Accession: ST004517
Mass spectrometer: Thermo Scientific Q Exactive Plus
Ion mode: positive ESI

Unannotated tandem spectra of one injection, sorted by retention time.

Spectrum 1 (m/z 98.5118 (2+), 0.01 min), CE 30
+++ over 20%: 81.070 / 72.938 / 87.004 / 79.055 / 113.964
++ 5 to 20%: 57.935 / 55.055 / 56.943 / 131.974 / 70.066 / 53.039 / 88.004 / 90.948 / 57.034 / 71.049 / 116.965 / 96.009 / 58.255
+ up to 5%: 133.974 / 124.033 / 62.963 / 66.881 / 84.508

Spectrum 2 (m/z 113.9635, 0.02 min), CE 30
+++ over 20%: 70.197 / 63.922 / 60.280

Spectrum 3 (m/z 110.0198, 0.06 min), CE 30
+++ over 20%: 57.653 / 102.656 / 54.027 / 96.007

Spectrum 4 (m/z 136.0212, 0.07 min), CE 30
+++ over 20%: 136.021 / 97.424 / 70.348 / 111.072 / 50.803

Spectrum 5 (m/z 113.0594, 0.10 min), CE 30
+++ over 20%: 70.313 / 63.056 / 84.804 / 69.410 / 52.457 / 59.246

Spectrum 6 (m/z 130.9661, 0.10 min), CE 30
+++ over 20%: 71.073 / 105.949 / 50.992 / 113.964 / 99.879

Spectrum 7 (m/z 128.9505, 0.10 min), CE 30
+++ over 20%: 65.191 / 83.432 / 54.909 / 81.626 / 52.154

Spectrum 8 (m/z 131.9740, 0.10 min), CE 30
+++ over 20%: 88.789 / 111.699 / 70.615 / 101.540 / 67.888 / 66.136 / 60.800

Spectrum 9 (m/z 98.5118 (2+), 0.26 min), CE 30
+++ over 20%: 81.070 / 72.938 / 87.004 / 113.963 / 79.055
++ 5 to 20%: 56.943 / 90.948 / 57.935 / 131.974 / 55.055 / 70.065 / 53.039 / 88.004 / 71.050 / 115.964 / 57.034 / 97.010 / 116.994
+ up to 5%: 116.966 / 96.009 / 55.334 / 106.144 / 170.926 / 196.641 / 65.664 / 79.910

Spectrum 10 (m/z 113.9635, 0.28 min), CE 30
+++ over 20%: 57.661 / 104.890 / 70.041 / 100.843 / 85.230

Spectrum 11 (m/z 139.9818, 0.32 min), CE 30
+++ over 20%: 116.966 / 139.982
++ 5 to 20%: 99.880 / 88.869

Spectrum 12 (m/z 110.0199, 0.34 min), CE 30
+++ over 20%: 67.329 / 59.234 / 60.324 / 70.864 / 62.851 / 66.032 / 85.264

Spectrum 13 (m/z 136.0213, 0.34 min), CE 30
+++ over 20%: 136.022 / 122.319 / 69.881 / 67.880 / 85.811 / 63.374

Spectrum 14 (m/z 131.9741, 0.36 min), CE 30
+++ over 20%: 70.020 / 72.938 / 120.500 / 84.852 / 50.317

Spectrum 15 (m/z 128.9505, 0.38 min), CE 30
+++ over 20%: 57.757 / 76.735 / 100.202 / 84.991 / 57.404

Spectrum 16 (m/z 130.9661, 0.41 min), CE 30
+++ over 20%: 56.297 / 96.144 / 92.928 / 70.924

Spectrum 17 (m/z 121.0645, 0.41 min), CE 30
+++ over 20%: 88.559 / 83.856 / 71.574 / 72.725

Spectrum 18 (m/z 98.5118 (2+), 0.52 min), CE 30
+++ over 20%: 81.070 / 87.004 / 72.938 / 79.055 / 113.964
++ 5 to 20%: 56.943 / 57.935 / 131.974 / 90.948 / 97.010 / 98.512 / 55.055 / 71.050 / 70.066 / 57.034 / 116.966 / 70.029 / 88.004
+ up to 5%: 80.945 / 66.614

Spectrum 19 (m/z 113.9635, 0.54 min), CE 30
+++ over 20%: 89.229 / 73.250 / 61.999

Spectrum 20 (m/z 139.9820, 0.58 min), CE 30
+++ over 20%: 116.966 / 139.982 / 69.634 / 74.822
++ 5 to 20%: 113.780 / 66.653 / 60.297 / 54.761

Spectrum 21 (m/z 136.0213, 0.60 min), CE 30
+++ over 20%: 136.021 / 70.005 / 78.314 / 97.691 / 92.227 / 79.129 / 53.536

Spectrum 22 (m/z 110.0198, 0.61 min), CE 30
+++ over 20%: 70.348 / 58.788 / 56.227 / 81.416 / 58.589 / 58.923

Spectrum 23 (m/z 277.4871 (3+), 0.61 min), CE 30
+++ over 20%: 89.071 / 127.087 / 84.044 / 82.065 / 128.070 / 238.118 / 172.108 / 84.081 / 211.108 / 193.097 / 166.050 / 155.081 / 72.081 / 129.066 / 291.144
++ 5 to 20%: 260.197 / 181.096 / 129.138 / 274.129 / 112.112 / 256.129 / 309.154 / 200.103 / 153.102 / 242.185 / 138.055 / 155.118 / 204.123 / 173.092 / 110.060 / 564.277 / 165.102 / 282.643 / 225.135 / 772.223 / 183.076

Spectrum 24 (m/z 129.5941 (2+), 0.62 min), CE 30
+++ over 20%: 68.114 / 97.424 / 68.110 / 65.750 / 60.871 / 134.433 / 68.621 / 63.555 / 66.936

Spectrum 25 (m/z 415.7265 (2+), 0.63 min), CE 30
+++ over 20%: 398.701 / 415.728 / 89.071 / 172.108 / 127.087 / 238.119 / 274.941 / 405.905 / 128.070 / 371.200 / 380.208 / 399.201 / 381.676 / 407.714 / 84.045 / 290.919 / 772.278 / 404.898 / 155.081 / 349.185 / 390.186 / 82.066 / 193.097
++ 5 to 20%: 770.381 / 181.097 / 398.206 / 276.639 / 222.945 / 442.240 / 260.044 / 66.274 / 405.966 / 95.624 / 151.138 / 218.984 / 78.554

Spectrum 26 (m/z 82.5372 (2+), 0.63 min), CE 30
+++ over 20%: 71.030 / 82.537
++ 5 to 20%: 100.024 / 71.530 / 62.024 / 80.035 / 72.028
+ up to 5%: 118.035 / 94.045 / 101.025

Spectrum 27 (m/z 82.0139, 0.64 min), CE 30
+++ over 20%: 71.030 / 80.035
++ 5 to 20%: 56.965 / 62.024 / 82.014

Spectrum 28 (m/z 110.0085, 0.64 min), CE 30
+++ over 20%: 90.419 / 70.264 / 93.873 / 71.440 / 53.820

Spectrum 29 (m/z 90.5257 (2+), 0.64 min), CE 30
+++ over 20%: 56.965 / 76.516 / 100.024 / 85.521 / 67.510 / 118.035
++ 5 to 20%: 88.023 / 60.045 / 79.018 / 82.014 / 80.035
+ up to 5%: 58.505 / 115.964 / 136.045 / 97.028 / 97.010 / 123.040 / 74.976 / 73.085 / 94.526 / 88.004 / 99.531 / 90.526 / 116.972

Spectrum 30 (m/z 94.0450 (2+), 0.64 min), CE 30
+++ over 20%: 71.030 / 80.035
++ 5 to 20%: 82.537 / 71.530 / 72.028 / 100.024
+ up to 5%: 62.024 / 80.535 / 83.038 / 91.542 / 118.035

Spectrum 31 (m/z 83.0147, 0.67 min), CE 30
+++ over 20%: 71.030 / 80.035 / 72.028
++ 5 to 20%: 62.024
+ up to 5%: 81.033

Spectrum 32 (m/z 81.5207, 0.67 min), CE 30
+++ over 20%: 56.965 / 71.029
++ 5 to 20%: 62.024
+ up to 5%: 79.018

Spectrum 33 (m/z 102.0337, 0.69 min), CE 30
+++ over 20%: 70.611 / 69.162 / 65.246

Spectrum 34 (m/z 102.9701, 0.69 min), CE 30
+++ over 20%: 97.425 / 70.463 / 57.393 / 85.235 / 64.893

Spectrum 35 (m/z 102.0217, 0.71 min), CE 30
+++ over 20%: 68.518 / 97.423 / 72.733

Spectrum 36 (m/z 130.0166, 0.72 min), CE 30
+++ over 20%: 84.081 / 69.556 / 97.423 / 107.579 / 106.331 / 82.008 / 79.035

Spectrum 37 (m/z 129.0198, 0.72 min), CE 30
+++ over 20%: 84.081 / 70.164 / 68.339 / 58.440 / 59.952

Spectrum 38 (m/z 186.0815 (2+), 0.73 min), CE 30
+++ over 20%: 120.061 / 110.071 / 156.077
++ 5 to 20%: 84.045 / 97.028 / 210.087 / 141.066 / 120.562 / 112.039 / 81.034 / 153.066 / 133.068 / 73.029 / 69.034 / 130.063 / 164.082 / 85.029 / 227.114 / 177.076 / 97.058 / 138.055 / 143.058
+ up to 5%: 152.082 / 95.060 / 134.058 / 57.034 / 118.063 / 82.053 / 147.066 / 94.052 / 105.547 / 145.068 / 111.075 / 131.071 / 157.081 / 55.019

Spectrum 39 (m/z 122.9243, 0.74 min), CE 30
+++ over 20%: 100.025 / 76.890 / 61.945 / 50.032

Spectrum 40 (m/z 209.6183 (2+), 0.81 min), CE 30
+++ over 20%: 175.119 / 176.603 / 72.081 / 274.187 / 69.034 / 70.066 / 85.029 / 127.039 / 97.028 / 84.081 / 143.058 / 199.155 / 243.145 / 112.039 / 150.091
++ 5 to 20%: 116.070 / 112.087 / 60.056 / 120.011 / 158.092 / 177.104 / 143.597 / 99.044 / 87.032 / 142.097 / 81.034 / 57.034 / 275.191 / 161.068 / 257.161 / 134.027 / 55.055 / 73.029 / 273.175 / 193.016 / 71.069
